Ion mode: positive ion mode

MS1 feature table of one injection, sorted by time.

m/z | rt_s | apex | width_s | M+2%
100.511 | 241 | 9.9e0 | 8 | -
114.981 | 241 | 6.1e0 | 3 | -
561.049 | 242 | 2.2e1 | 4 | -
660.800 | 242 | 1.3e1 | 3 | -
111.988 | 242 | 1.0e1 | 5 | -
331.066 | 243 | 9.1e0 | 3 | -
433.118 | 243 | 3.2e1 | 5 | -
185.995 | 243 | 1.3e1 | 4 | -
280.039 | 244 | 1.2e1 | 2 | -
728.208 | 244 | 4.4e1 | 4 | -
568.003 | 244 | 2.2e1 | 3 | -
112.020 | 244 | 1.1e1 | 5 | -
149.958 | 244 | 4.1e0 | 3 | -
361.054 | 245 | 1.8e1 | 3 | -
337.066 | 246 | 8.1e0 | 3 | -
130.969 | 247 | 2.6e1 | 5 | -
201.012 | 247 | 1.8e1 | 5 | -
471.098 | 247 | 1.1e1 | 4 | -
151.043 | 248 | 3.6e1 | 3 | -
603.115 | 249 | 3.0e1 | 4 | -
110.022 | 249 | 1.1e1 | 8 | -
591.617 | 249 | 4.3e1 | 4 | -
1151.282 | 249 | 2.4e1 | 3 | -
957.159 | 249 | 1.6e1 | 3 | -
532.106 | 249 | 1.0e1 | 4 | -
616.081 | 249 | 9.1e0 | 5 | -
169.984 | 249 | 9.1e0 | 4 | -
100.514 | 249 | 5.1e0 | 5 | -
1694.472 | 250 | 3.9e1 | 2 | -
592.618 | 250 | 3.6e1 | 3 | -
665.087 | 250 | 2.8e1 | 3 | -
1185.247 | 250 | 2.5e1 | 2 | -
310.049 | 250 | 2.3e1 | 3 | -
114.973 | 250 | 7.9e0 | 5 | -
584.125 | 250 | 1.7e1 | 4 | -
564.850 | 250 | 1.0e1 | 4 | -
155.004 | 251 | 3.0e1 | 5 | -
594.127 | 251 | 1.7e1 | 3 | -
112.967 | 251 | 7.1e0 | 2 | -
107.077 | 251 | 5.1e0 | 3 | -
933.139 | 251 | 7.1e0 | 4 | -
159.105 | 252 | 3.8e1 | 3 | -
644.295 | 252 | 1.1e1 | 3 | -
451.138 | 252 | 6.3e0 | 4 | -
452.062 | 252 | 8.1e0 | 5 | -
139.031 | 252 | 5.1e0 | 2 | -
634.231 | 253 | 2.7e1 | 2 | -
186.962 | 253 | 2.4e1 | 5 | -
201.016 | 253 | 2.0e1 | 4 | -
112.961 | 253 | 6.3e0 | 6 | -
185.985 | 254 | 1.5e1 | 9 | -
115.966 | 254 | 9.1e0 | 4 | -
111.023 | 255 | 2.9e1 | 19 | -
139.990 | 255 | 6.4e0 | 3 | -
100.511 | 255 | 1.0e1 | 5 | -
111.523 | 256 | 5.1e0 | 7 | -
529.045 | 256 | 3.7e1 | 3 | -
633.116 | 256 | 2.8e1 | 2 | -
325.053 | 256 | 2.4e1 | 5 | -
1247.247 | 256 | 1.8e1 | 3 | -
1227.301 | 257 | 9.2e0 | 3 | -
1245.251 | 257 | 3.9e1 | 3 | -
1246.275 | 257 | 1.5e1 | 3 | -
648.592 | 258 | 1.5e1 | 4 | -
110.024 | 258 | 1.2e1 | 5 | -
111.984 | 258 | 1.0e1 | 5 | -
186.968 | 258 | 2.3e1 | 5 | -
577.164 | 259 | 3.3e1 | 4 | -
102.097 | 259 | 2.7e1 | 5 | -
112.017 | 259 | 1.5e1 | 6 | -
158.013 | 259 | 1.1e1 | 4 | -
627.177 | 259 | 8.1e0 | 6 | -
594.173 | 260 | 1.2e1 | 8 | -
114.974 | 261 | 1.5e1 | 5 | -
130.970 | 262 | 2.1e1 | 4 | -
100.515 | 262 | 6.1e0 | 7 | -
536.214 | 263 | 1.3e1 | 4 | -
373.122 | 263 | 1.3e1 | 2 | -
155.006 | 263 | 3.5e1 | 8 | -
202.096 | 263 | 3.3e1 | 4 | -
755.189 | 263 | 2.9e1 | 2 | -
771.217 | 264 | 4.2e1 | 5 | -
840.117 | 264 | 3.8e1 | 4 | -
1305.266 | 265 | 3.1e1 | 3 | -
809.196 | 265 | 2.1e1 | 3 | -
320.080 | 265 | 1.2e1 | 2 | -
802.202 | 265 | 3.5e1 | 3 | -
559.070 | 265 | 3.3e1 | 4 | -
785.195 | 265 | 3.1e1 | 3 | -
648.186 | 265 | 2.3e1 | 4 | -
724.118 | 265 | 1.5e1 | 3 | -
332.073 | 265 | 8.1e0 | 5 | -
219.111 | 266 | 3.9e1 | 3 | -
786.217 | 266 | 2.8e1 | 3 | -
820.213 | 266 | 2.5e1 | 3 | -
630.165 | 266 | 2.1e1 | 3 | -
201.016 | 268 | 1.7e1 | 7 | -
115.966 | 268 | 1.0e1 | 3 | -
611.166 | 268 | 3.4e1 | 7 | -
158.005 | 268 | 1.1e1 | 3 | -
159.972 | 269 | 9.1e0 | 9 | -
771.214 | 270 | 3.4e1 | 2 | -
736.745 | 270 | 2.1e1 | 5 | -
142.969 | 271 | 1.1e1 | 5 | -
629.247 | 271 | 5.1e0 | 5 | -
121.123 | 271 | 5.1e0 | 5 | -
112.958 | 272 | 5.1e0 | 6 | -
147.057 | 272 | 4.1e0 | 5 | -
593.164 | 272 | 3.4e1 | 12 | -
668.146 | 272 | 1.2e1 | 3 | -
102.094 | 273 | 2.7e1 | 23 | -
107.077 | 273 | 5.1e0 | 8 | -
130.971 | 274 | 3.6e1 | 13 | -
609.179 | 274 | 3.5e1 | 3 | -
186.961 | 275 | 2.1e1 | 4 | -
110.020 | 275 | 1.4e1 | 12 | -
128.957 | 275 | 4.1e1 | 13 | -
611.174 | 275 | 2.3e1 | 4 | -
111.023 | 276 | 3.7e1 | 27 | -
100.512 | 276 | 1.1e1 | 4 | -
756.331 | 276 | 9.1e0 | 8 | -
111.526 | 276 | 7.1e0 | 4 | -
149.961 | 276 | 7.1e0 | 4 | -
461.771 | 277 | 1.8e1 | 3 | -
356.238 | 278 | 2.2e1 | 2 | -
370.249 | 278 | 1.5e1 | 3 | -
233.086 | 278 | 3.9e1 | 3 | -
193.092 | 278 | 1.8e1 | 3 | -
612.163 | 278 | 8.1e0 | 4 | -
107.074 | 278 | 7.1e0 | 6 | -
114.974 | 278 | 7.1e0 | 11 | -
359.145 | 279 | 2.2e1 | 4 | -
369.123 | 279 | 1.4e1 | 4 | -
201.016 | 279 | 1.8e1 | 5 | -
542.101 | 279 | 5.1e0 | 3 | -
577.169 | 280 | 3.8e1 | 3 | -
110.023 | 280 | 1.4e1 | 7 | -
610.199 | 280 | 2.3e1 | 4 | -
165.061 | 281 | 4.5e1 | 3 | -
547.156 | 281 | 8.2e0 | 4 | -
112.021 | 282 | 2.1e1 | 4 | -
145.934 | 282 | 8.7e0 | 8 | -
128.954 | 283 | 3.9e1 | 8 | -
115.973 | 284 | 1.1e1 | 3 | -
626.180 | 285 | 1.0e1 | 5 | -
128.958 | 285 | 3.3e1 | 6 | -
831.227 | 285 | 2.1e1 | 4 | -
625.196 | 286 | 2.4e1 | 6 | -
182.990 | 286 | 1.8e1 | 4 | -
111.984 | 286 | 1.5e1 | 5 | -
325.119 | 286 | 9.1e0 | 3 | -
149.950 | 286 | 6.1e0 | 3 | -
787.206 | 287 | 1.3e1 | 2 | -
186.961 | 288 | 1.9e1 | 4 | -
130.973 | 288 | 3.7e1 | 27 | -
128.955 | 288 | 3.6e1 | 11 | -
110.021 | 288 | 1.4e1 | 7 | -
112.022 | 289 | 1.4e1 | 6 | -
155.007 | 289 | 3.3e1 | 6 | -
115.971 | 289 | 1.4e1 | 7 | -
900.143 | 290 | 8.5e0 | 4 | -
624.281 | 291 | 1.8e1 | 2 | -
813.179 | 292 | 3.6e1 | 2 | -
1626.360 | 292 | 2.3e1 | 3 | -
745.186 | 292 | 1.9e1 | 4 | -
783.163 | 292 | 1.4e1 | 4 | -
770.215 | 292 | 3.5e1 | 5 | -
915.138 | 292 | 7.1e0 | 3 | -
797.668 | 293 | 3.6e1 | 4 | -
413.072 | 293 | 3.5e1 | 4 | -
798.180 | 293 | 2.8e1 | 3 | -
853.103 | 293 | 5.1e0 | 5 | -
793.205 | 293 | 3.9e1 | 6 | -
139.965 | 293 | 7.7e0 | 3 | -
155.005 | 294 | 2.5e1 | 3 | -
578.061 | 294 | 1.4e1 | 3 | -
597.172 | 294 | 1.1e1 | 4 | -
657.187 | 294 | 3.5e1 | 3 | -
625.189 | 294 | 2.4e1 | 4 | -
386.139 | 294 | 2.3e1 | 3 | -
112.966 | 294 | 9.1e0 | 4 | -
185.989 | 295 | 2.0e1 | 7 | -
158.007 | 295 | 1.3e1 | 4 | -
102.096 | 296 | 2.7e1 | 21 | -
516.172 | 296 | 4.2e1 | 3 | -
143.963 | 297 | 1.2e1 | 6 | -
186.962 | 298 | 3.0e1 | 8 | -
495.148 | 298 | 2.0e1 | 3 | -
147.048 | 298 | 7.1e0 | 6 | -
249.085 | 298 | 5.1e0 | 5 | -
273.171 | 298 | 2.6e1 | 2 | -
355.124 | 298 | 2.4e1 | 3 | -
596.160 | 298 | 1.9e1 | 5 | -
111.522 | 298 | 6.1e0 | 8 | -
672.205 | 300 | 2.1e1 | 3 | -
143.970 | 300 | 8.3e0 | 5 | -
702.177 | 300 | 8.1e0 | 6 | -
155.003 | 302 | 3.1e1 | 8 | -
209.157 | 302 | 2.0e1 | 4 | -
638.178 | 302 | 1.8e1 | 3 | -
